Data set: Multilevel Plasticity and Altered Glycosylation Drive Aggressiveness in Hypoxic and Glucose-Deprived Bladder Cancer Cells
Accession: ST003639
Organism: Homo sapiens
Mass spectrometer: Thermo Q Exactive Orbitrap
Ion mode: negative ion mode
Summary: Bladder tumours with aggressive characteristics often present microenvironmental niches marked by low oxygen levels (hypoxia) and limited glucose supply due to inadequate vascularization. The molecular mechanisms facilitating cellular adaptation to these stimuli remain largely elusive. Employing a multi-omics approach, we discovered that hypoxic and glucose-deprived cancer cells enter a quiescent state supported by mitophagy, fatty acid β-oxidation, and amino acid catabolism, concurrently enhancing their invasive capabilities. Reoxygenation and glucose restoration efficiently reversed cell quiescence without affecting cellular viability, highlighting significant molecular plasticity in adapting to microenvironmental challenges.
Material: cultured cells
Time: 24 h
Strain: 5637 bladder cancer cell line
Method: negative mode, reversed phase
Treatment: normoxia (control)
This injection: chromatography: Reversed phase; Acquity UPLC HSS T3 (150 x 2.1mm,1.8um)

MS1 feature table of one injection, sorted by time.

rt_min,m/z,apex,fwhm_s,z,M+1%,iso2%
8.22,117.0195,5.4e4,16,-,-,-
8.24,319.2288,2.9e5,7,1,22,-
8.24,313.1415,1.7e5,5,-,-,-
8.24,126.9044,5.1e4,57,-,-,-
8.24,171.0195,4.7e4,13,-,-,-
8.26,528.3112,2.1e5,5,-,-,-
8.26,716.5264,2.1e5,131,-,-,-
8.26,207.8368,1.5e5,59,-,-,-
8.26,148.9693,1.2e5,5,-,-,-
8.26,247.1709,8.5e4,24,-,-,-
8.26,182.9965,8.2e4,66,-,-,-
8.26,209.8338,5.2e4,29,-,-,-
8.28,255.8228,3.2e5,51,-,-,-
8.28,125.8833,1.3e5,84,-,-,-
8.28,195.8108,1.3e5,27,-,-,-
8.28,722.5160,1.2e5,121,-,-,-
8.28,293.2132,7.1e4,13,-,-,-
8.28,766.5419,6.3e4,76,-,-,-
8.28,554.3478,6.1e4,8,-,-,-
8.31,524.3374,5.6e5,13,1,25,-
8.31,295.1307,3.5e5,5,-,-,-
8.31,205.8396,1.6e5,47,-,-,-
8.31,541.3273,7.1e4,11,-,-,-
8.31,249.9054,5.0e4,47,-,-,-
8.31,215.8690,5.0e4,16,-,-,-
8.31,327.9222,4.9e4,30,-,-,-
8.33,148.9695,1.1e5,93,-,-,-
8.33,762.5680,7.1e4,129,-,-,-
8.33,273.0666,5.3e4,28,-,-,-
8.35,257.8198,3.2e5,52,-,-,-
8.37,259.8169,1.1e5,53,-,-,-
8.37,310.9319,7.6e4,126,-,-,-
8.37,147.9621,7.3e4,114,-,-,-
8.37,117.0198,5.3e4,9,-,-,-
8.37,167.9366,4.7e4,64,-,-,-
8.40,466.2952,2.1e5,5,-,-,-
8.40,197.8078,1.5e5,39,-,-,-
8.40,249.1865,1.2e5,4,-,-,-
8.40,700.5312,1.0e5,99,-,-,-
8.40,474.9647,8.4e4,13,-,-,-
